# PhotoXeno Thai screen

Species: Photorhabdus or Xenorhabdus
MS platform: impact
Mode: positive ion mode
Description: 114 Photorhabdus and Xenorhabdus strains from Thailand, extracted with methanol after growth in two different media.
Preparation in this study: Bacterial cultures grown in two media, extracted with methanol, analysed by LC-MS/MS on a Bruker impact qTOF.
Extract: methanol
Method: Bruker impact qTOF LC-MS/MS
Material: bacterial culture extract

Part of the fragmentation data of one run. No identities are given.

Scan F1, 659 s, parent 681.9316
Top (50-100%)	102.0661 124.0799 133.0852 177.1121
High (15-50%)	117.0900 146.0931 155.0984 168.1068 221.1383
Mid (4-15%)	99.0790 108.0844 113.0590 115.0743 131.0693 134.0885 144.0760 166.0898 175.0960 175.1323 188.1031 190.1195 199.1253 210.1165 212.1333 243.1512 265.1641 267.1714 380.2771
Low (0-4%)	101.0947 111.0715 157.1223 178.1153 232.1295 254.1430 309.1907 384.2488

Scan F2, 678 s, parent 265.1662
Top (50-100%)	226.2526
High (15-50%)	95.0833 97.9676 117.0586 124.0478 124.9823 125.1342 130.9992 160.9906 187.0063 191.0839 192.0878 203.0794 216.0659 220.0865
Mid (4-15%)	98.9728 105.0700 114.9910 116.9879 124.0065 127.0526 128.0621 140.0069 142.0042 146.0234 150.0044 152.9886 153.1279 155.1197 164.9944 169.0156 172.9963 180.0167 193.0992 202.0704 227.2569

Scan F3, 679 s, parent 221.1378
Top (50-100%)	191.0852 192.0923
High (15-50%)	95.0858 103.0501 105.0688 120.0815 138.9957 139.0268 153.9915 165.0688 189.0716 193.0972 203.0949
Mid (4-15%)	96.9368 97.9358 102.0467 102.9466 106.0745 108.0933 110.9730 113.1017 118.0771 119.0839 122.0247 141.9356 144.0452 150.9950 153.0025 154.0232 156.0072 159.0878 164.0146 183.0731 190.0756 194.1013 201.8641

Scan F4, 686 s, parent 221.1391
Top (50-100%)	105.0689 191.0855
High (15-50%)	95.0585 103.0538 106.0708 113.0349 147.1155 165.0724 178.0844 189.0695 192.0898 193.0954 202.0765
Mid (4-15%)	95.0917 97.9432 98.9604 98.9739 101.9491 104.0634 105.0408 108.9567 110.9654 114.9496 115.0537 116.0566 116.9700 118.0396 126.9895 127.0488 136.0456 138.0769 145.0504 150.0923 158.0987 189.1782 209.0781

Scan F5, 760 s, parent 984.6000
Top (50-100%)	117.0900 133.0851
High (15-50%)	99.0790 102.0661 115.0743 124.0796 146.0931 177.1122
Mid (4-15%)	101.0944 108.0846 113.0584 118.0933 131.0697 134.0885 137.1060 144.0762 155.0984 157.1218 166.0898 168.1064 175.0963 175.1327 188.1031 190.1198 199.1252 210.1162 221.1381 232.1297 233.1745 265.1643
Low (0-4%)	157.0855 159.1016 178.1155 219.1231 243.1511 254.1421

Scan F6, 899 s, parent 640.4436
Top (50-100%)	640.4445
Low (0-4%)	99.0790 101.0943 115.1110 117.0899 144.0740 158.9638 166.0913 173.1541 175.0342 185.1328 210.1139 226.9530

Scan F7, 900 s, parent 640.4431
Top (50-100%)	640.4447
Low (0-4%)	115.1117 117.0893 158.9640 166.0895 173.1540 226.9524
